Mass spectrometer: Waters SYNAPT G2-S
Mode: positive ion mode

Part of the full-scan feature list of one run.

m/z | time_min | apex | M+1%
560.8714 | 0.62 | 1.5e3 | -
203.1434 | 0.62 | 1.4e3 | -
416.3735 | 0.62 | 1.3e3 | -
231.2516 | 0.62 | 1.3e3 | -
421.2314 | 0.62 | 1.2e3 | -
258.8956 | 0.64 | 2.1e3 | -
358.8565 | 0.64 | 2.0e3 | -
500.8324 | 0.64 | 1.7e3 | -
383.1561 | 0.67 | 1.9e3 | -
500.7995 | 0.67 | 1.8e3 | -
458.8543 | 0.67 | 1.7e3 | -
240.2326 | 0.67 | 1.2e3 | -
558.8318 | 0.67 | 1.2e3 | -
329.8981 | 0.69 | 1.7e3 | -
492.8414 | 0.69 | 1.7e3 | -
388.9012 | 0.69 | 1.6e3 | -
359.2417 | 0.69 | 1.6e3 | -
620.8010 | 0.69 | 1.5e3 | -
197.0068 | 0.69 | 1.3e3 | -
116.9657 | 0.69 | 1.0e3 | -
276.9543 | 0.71 | 1.8e3 | -
308.8713 | 0.71 | 1.8e3 | -
154.9959 | 0.71 | 1.7e3 | -
308.9098 | 0.71 | 1.7e3 | -
188.9486 | 0.71 | 1.7e3 | -
692.6172 | 0.71 | 1.6e3 | -
331.8462 | 0.71 | 1.4e3 | -
100.9916 | 0.71 | 1.3e3 | -
337.1822 | 0.71 | 1.2e3 | -
307.1925 | 0.72 | 1.8e3 | -
620.7650 | 0.72 | 1.6e3 | -
223.0639 | 0.72 | 1.4e3 | -
130.0326 | 0.72 | 1.3e3 | -
408.8750 | 0.74 | 1.4e3 | -
233.9316 | 0.74 | 1.4e3 | -
264.8728 | 0.74 | 1.3e3 | -
419.1778 | 0.74 | 1.3e3 | -
367.1112 | 0.74 | 1.3e3 | -
562.8086 | 0.76 | 1.5e3 | -
239.0097 | 0.76 | 1.5e3 | -
605.4528 | 0.76 | 1.3e3 | -
685.4346 | 0.76 | 1.3e3 | -
345.8798 | 0.76 | 1.3e3 | -
194.9521 | 0.76 | 1.2e3 | -
382.8637 | 0.78 | 2.1e3 | -
430.9139 | 0.78 | 1.9e3 | -
364.8254 | 0.78 | 1.8e3 | -
226.8954 | 0.78 | 1.7e3 | -
351.8955 | 0.78 | 1.6e3 | -
368.8520 | 0.78 | 1.6e3 | -
257.1048 | 0.78 | 1.5e3 | -
448.8197 | 0.78 | 1.4e3 | -
553.3919 | 0.79 | 1.9e3 | -
366.2808 | 0.79 | 1.7e3 | -
632.7981 | 0.79 | 1.6e3 | -
286.9150 | 0.79 | 1.5e3 | -
589.4808 | 0.79 | 1.5e3 | -
196.9205 | 0.79 | 1.5e3 | -
231.0483 | 0.79 | 1.5e3 | -
378.8418 | 0.79 | 1.3e3 | -
266.9278 | 0.83 | 2.2e3 | -
555.3657 | 0.83 | 1.9e3 | -
221.1626 | 0.83 | 1.4e3 | -
560.8710 | 0.83 | 1.4e3 | -
217.0689 | 0.83 | 1.3e3 | -
672.7776 | 0.83 | 1.3e3 | -
150.9684 | 0.85 | 2.4e3 | -
314.8770 | 0.85 | 2.0e3 | -
494.7840 | 0.85 | 1.9e3 | -
274.9396 | 0.85 | 1.6e3 | -
234.8842 | 0.85 | 1.5e3 | -
460.8671 | 0.85 | 1.5e3 | -
299.2736 | 0.85 | 1.5e3 | -
149.0030 | 0.85 | 1.4e3 | -
203.1433 | 0.85 | 1.3e3 | -
427.2453 | 0.86 | 1.5e3 | -
376.8946 | 0.86 | 1.4e3 | -
150.9474 | 0.86 | 1.3e3 | -
237.1473 | 0.86 | 1.2e3 | -
266.8848 | 0.88 | 1.6e3 | -
172.9528 | 0.88 | 1.5e3 | -
279.1602 | 0.88 | 1.3e3 | -
360.8866 | 0.90 | 1.9e3 | -
276.9985 | 0.90 | 1.8e3 | -
221.1532 | 0.90 | 1.7e3 | -
636.7688 | 0.90 | 1.5e3 | -
252.9075 | 0.90 | 1.5e3 | -
240.9275 | 0.91 | 1.8e3 | -
292.8990 | 0.91 | 1.7e3 | -
397.1714 | 0.91 | 1.7e3 | -
172.1529 | 0.91 | 1.1e3 | -
392.8805 | 0.93 | 1.8e3 | -
234.9492 | 0.93 | 1.7e3 | -
351.8957 | 0.93 | 1.7e3 | -
278.9154 | 0.93 | 1.7e3 | -
568.7848 | 0.93 | 1.6e3 | -
361.3271 | 0.93 | 1.5e3 | -
261.0213 | 0.93 | 1.3e3 | -
316.8699 | 0.95 | 1.6e3 | -
368.8845 | 0.95 | 1.4e3 | -
641.5894 | 0.98 | 1.7e3 | -
495.3088 | 0.98 | 1.6e3 | -
192.1467 | 0.98 | 1.6e3 | -
411.3977 | 0.98 | 1.4e3 | -
430.8522 | 1.00 | 1.8e3 | -
448.8328 | 1.00 | 1.7e3 | -
258.8961 | 1.00 | 1.6e3 | -
191.9416 | 1.00 | 1.3e3 | -
74.0969 | 1.00 | 1.2e3 | -
329.8979 | 1.02 | 1.9e3 | -
478.8096 | 1.02 | 1.7e3 | -
464.8717 | 1.02 | 1.4e3 | -
252.9092 | 1.02 | 1.3e3 | -
270.9775 | 1.02 | 1.3e3 | -
385.1775 | 1.03 | 1.9e3 | -
563.4645 | 1.03 | 1.4e3 | -
421.3370 | 1.03 | 1.4e3 | -
456.3164 | 1.03 | 1.2e3 | -
416.8438 | 1.05 | 2.7e3 | -
349.3077 | 1.05 | 1.4e3 | -
658.8108 | 1.05 | 1.4e3 | -
100.9914 | 1.05 | 1.4e3 | -
359.2394 | 1.07 | 1.9e3 | -
471.2892 | 1.07 | 1.4e3 | -
574.7995 | 1.07 | 1.4e3 | -
570.8276 | 1.07 | 1.2e3 | -
150.9471 | 1.07 | 1.1e3 | -
432.8120 | 1.09 | 1.8e3 | -
632.7974 | 1.09 | 1.5e3 | -
257.1490 | 1.09 | 1.5e3 | -
454.8410 | 1.09 | 1.5e3 | -
224.9283 | 1.09 | 1.3e3 | -
378.8421 | 1.10 | 1.8e3 | -
311.1877 | 1.10 | 1.6e3 | -
157.0841 | 1.10 | 1.4e3 | -
331.8463 | 1.10 | 1.2e3 | -
240.8872 | 1.14 | 1.6e3 | -
470.3319 | 1.14 | 1.5e3 | -
149.0602 | 1.14 | 1.4e3 | -
217.0689 | 1.14 | 1.4e3 | -
307.1927 | 1.14 | 1.4e3 | -
232.8905 | 1.16 | 2.0e3 | -
265.0236 | 1.16 | 1.4e3 | -
220.8750 | 1.16 | 1.3e3 | -
490.3189 | 1.16 | 1.2e3 | -
454.8499 | 1.17 | 2.9e3 | -
444.8361 | 1.17 | 2.2e3 | -
448.8257 | 1.17 | 2.1e3 | -
182.9409 | 1.17 | 1.8e3 | -
494.7839 | 1.17 | 1.7e3 | -
226.9345 | 1.17 | 1.2e3 | -
246.9051 | 1.17 | 1.1e3 | -
238.8851 | 1.19 | 1.8e3 | -
299.2737 | 1.19 | 1.4e3 | -
282.2040 | 1.19 | 1.3e3 | -
339.1972 | 1.21 | 1.7e3 | -
272.8787 | 1.21 | 1.6e3 | -
476.8378 | 1.21 | 1.6e3 | -
233.9315 | 1.21 | 1.5e3 | -
159.1007 | 1.21 | 1.4e3 | -
558.8328 | 1.21 | 1.3e3 | -
332.8877 | 1.22 | 2.1e3 | -
200.2012 | 1.22 | 1.6e3 | -
500.7985 | 1.22 | 1.5e3 | -
426.8395 | 1.22 | 1.4e3 | -
164.9802 | 1.22 | 1.4e3 | -
234.8831 | 1.24 | 1.6e3 | -
234.9264 | 1.24 | 1.4e3 | -
278.9145 | 1.26 | 2.0e3 | -
516.8104 | 1.26 | 1.9e3 | -
448.8334 | 1.26 | 1.7e3 | -
153.0343 | 1.26 | 1.4e3 | -
343.1318 | 1.26 | 1.3e3 | -
149.0032 | 1.26 | 1.2e3 | -
327.2227 | 1.29 | 1.6e3 | -
199.9420 | 1.29 | 1.4e3 | -
308.9068 | 1.29 | 1.4e3 | -
196.9203 | 1.29 | 1.4e3 | -
237.0785 | 1.29 | 1.2e3 | -
465.3713 | 1.29 | 9.9e2 | -
555.3708 | 1.31 | 1.8e3 | -
334.8481 | 1.31 | 1.6e3 | -
342.8852 | 1.31 | 1.3e3 | -
620.8040 | 1.33 | 1.6e3 | -
203.1431 | 1.33 | 1.3e3 | -
378.8565 | 1.33 | 1.2e3 | -
150.9694 | 1.34 | 1.9e3 | -
458.8546 | 1.34 | 1.7e3 | -
369.1405 | 1.34 | 1.4e3 | -
194.9521 | 1.34 | 1.3e3 | -
188.9486 | 1.34 | 1.3e3 | -
392.8809 | 1.36 | 2.1e3 | -
678.7952 | 1.36 | 1.7e3 | -
551.6306 | 1.36 | 1.6e3 | -
328.8971 | 1.38 | 2.3e3 | -
568.7820 | 1.38 | 2.0e3 | -
279.1598 | 1.38 | 1.8e3 | -
229.8938 | 1.38 | 1.6e3 | -
252.9087 | 1.38 | 1.5e3 | -
257.1051 | 1.38 | 1.5e3 | -
